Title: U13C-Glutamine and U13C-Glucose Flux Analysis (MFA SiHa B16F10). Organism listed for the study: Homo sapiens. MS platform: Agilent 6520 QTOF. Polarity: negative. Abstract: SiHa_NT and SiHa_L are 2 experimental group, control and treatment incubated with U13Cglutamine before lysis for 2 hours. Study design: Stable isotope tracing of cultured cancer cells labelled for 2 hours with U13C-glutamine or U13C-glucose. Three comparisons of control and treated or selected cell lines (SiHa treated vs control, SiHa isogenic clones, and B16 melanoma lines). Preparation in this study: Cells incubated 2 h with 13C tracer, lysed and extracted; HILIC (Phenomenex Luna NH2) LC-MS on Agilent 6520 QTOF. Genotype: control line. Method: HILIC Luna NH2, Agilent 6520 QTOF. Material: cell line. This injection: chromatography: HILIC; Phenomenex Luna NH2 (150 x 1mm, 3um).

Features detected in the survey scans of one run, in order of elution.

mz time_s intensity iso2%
561.328 699 1.0e3 -
690.981 700 2.4e3 -
708.903 700 2.0e3 -
455.013 700 1.8e3 -
275.106 700 1.7e3 -
272.101 700 1.7e3 -
537.015 700 1.5e3 -
772.968 700 1.4e3 -
396.969 700 1.4e3 -
517.298 700 1.3e3 -
507.294 700 1.3e3 -
547.316 700 1.2e3 -
573.322 700 1.1e3 -
626.925 701 2.2e3 -
377.191 701 2.1e3 -
412.996 701 1.9e3 -
471.031 701 1.6e3 -
234.080 701 1.6e3 -
433.286 701 1.5e3 -
520.325 701 1.3e3 -
711.910 701 1.3e3 -
896.887 701 1.2e3 -
701.382 701 1.2e3 -
529.287 701 1.2e3 -
232.928 701 1.0e3 -
493.992 702 3.3e3 -
224.023 702 3.0e3 -
461.286 702 2.4e3 -
692.955 702 2.4e3 -
463.279 702 2.3e3 -
686.931 702 2.1e3 -
732.891 702 2.1e3 -
235.111 702 1.7e3 -
673.371 702 1.5e3 -
681.951 702 1.4e3 -
446.255 702 1.3e3 -
521.310 702 1.2e3 -
821.990 702 1.2e3 -
487.284 702 1.1e3 -
717.923 702 1.1e3 -
392.288 703 1.6e3 -
471.035 703 1.5e3 -
495.298 703 1.5e3 -
505.998 703 1.2e3 -
617.357 703 1.2e3 -
364.195 703 1.2e3 -
313.141 703 1.1e3 -
509.303 703 1.1e3 -
388.939 703 1.0e3 -
812.882 703 1.0e3 -
447.272 704 2.7e3 -
263.104 704 2.4e3 -
493.310 704 2.3e3 -
519.324 704 2.0e3 -
798.926 704 1.9e3 -
306.148 704 1.7e3 -
361.190 704 1.6e3 -
433.279 704 1.6e3 -
704.893 704 1.5e3 -
492.291 704 1.5e3 -
477.291 704 1.5e3 -
699.388 704 1.4e3 -
462.273 704 1.4e3 -
525.306 704 1.2e3 -
609.362 704 1.2e3 -
261.125 704 1.2e3 -
763.955 704 1.2e3 -
335.146 704 1.2e3 -
950.896 704 1.2e3 -
336.960 704 1.1e3 -
790.914 704 1.1e3 -
457.290 704 1.1e3 -
902.987 705 2.4e3 -
476.293 705 1.8e3 -
581.361 705 1.6e3 -
642.955 705 1.4e3 -
712.923 705 1.4e3 -
353.140 705 1.4e3 -
450.274 705 1.2e3 -
209.069 705 1.1e3 -
695.919 705 1.1e3 -
384.951 705 1.1e3 -
518.960 705 1.1e3 -
478.281 705 1.0e3 -
778.983 706 2.9e3 -
60.018 706 2.1e3 -
489.292 706 2.0e3 -
420.239 706 1.8e3 -
318.148 706 1.7e3 -
537.334 706 1.6e3 -
786.899 706 1.6e3 -
654.919 706 1.4e3 -
396.182 706 1.3e3 -
510.295 706 1.3e3 -
535.324 706 1.3e3 -
236.067 706 1.3e3 -
818.915 706 1.2e3 -
505.294 706 1.2e3 -
691.968 706 1.1e3 -
737.386 706 1.1e3 -
878.932 706 1.1e3 -
120.031 706 1.1e3 -
920.862 706 1.0e3 -
494.302 707 3.5e3 -
248.974 707 2.9e3 -
259.113 707 2.4e3 -
626.916 707 2.2e3 -
307.027 707 2.0e3 -
736.913 707 1.6e3 -
539.319 707 1.4e3 -
850.888 707 1.2e3 -
794.902 707 1.1e3 -
359.124 707 1.1e3 -
582.361 707 1.1e3 -
522.946 708 3.2e3 -
710.897 708 3.1e3 -
448.262 708 2.8e3 -
475.299 708 2.4e3 -
511.321 708 2.1e3 -
289.062 708 1.8e3 -
494.996 708 1.8e3 -
630.947 708 1.7e3 -
898.863 708 1.6e3 -
517.303 708 1.3e3 -
730.910 708 1.3e3 -
672.941 708 1.3e3 -
549.319 708 1.1e3 -
733.898 708 1.1e3 -
568.895 708 1.1e3 -
565.328 708 1.0e3 -
435.270 709 1.6e3 -
363.201 709 1.6e3 -
880.012 709 1.4e3 -
575.317 709 1.3e3 -
788.872 709 1.1e3 -
537.009 709 1.1e3 -
491.295 710 1.9e3 -
339.159 710 1.6e3 -
286.102 710 1.4e3 -
502.294 710 1.3e3 -
503.287 710 1.3e3 -
683.935 710 1.2e3 -
468.277 710 1.1e3 -
334.143 711 3.0e3 -
628.900 711 2.2e3 -
432.261 711 1.9e3 -
548.954 711 1.6e3 -
528.961 711 1.5e3 -
465.279 711 1.4e3 -
261.127 711 1.3e3 -
730.899 711 1.1e3 -
838.859 711 1.1e3 -
706.869 711 1.1e3 -
407.236 711 1.1e3 -
510.023 712 2.0e3 -
377.187 712 1.9e3 -
404.228 712 1.5e3 -
610.957 712 1.5e3 -
537.338 712 1.5e3 -
560.963 712 1.3e3 -
768.906 712 1.2e3 -
507.300 712 1.0e3 -
956.928 713 2.0e3 -
544.927 713 1.9e3 -
681.938 713 1.4e3 -
363.204 713 1.3e3 -
793.904 713 1.3e3 -
617.362 713 1.2e3 -
428.021 714 2.5e3 -
880.922 714 1.3e3 -
860.962 714 1.2e3 -
411.990 715 3.8e3 -
572.923 715 1.3e3 -
384.955 715 1.0e3 -
600.946 715 1.0e3 -
544.923 716 1.8e3 -
392.283 716 1.4e3 -
770.867 716 1.2e3 -
575.320 716 1.0e3 -
440.945 717 3.4e3 -
386.940 717 2.0e3 -
551.309 717 1.0e3 -
263.101 718 1.5e3 -
681.950 718 1.3e3 -
712.934 718 1.2e3 -
272.102 718 1.1e3 -
476.290 718 1.0e3 -
956.950 719 2.6e3 -
491.051 719 1.7e3 -
697.980 719 1.4e3 -
519.319 719 1.4e3 -
818.905 719 1.2e3 -
171.012 719 1.2e3 -
568.901 719 1.1e3 -
358.945 720 3.7e3 -
320.971 720 1.6e3 -
690.966 720 1.3e3 -
251.065 720 1.1e3 -
573.052 721 1.3e3 -
546.908 721 1.1e3 -
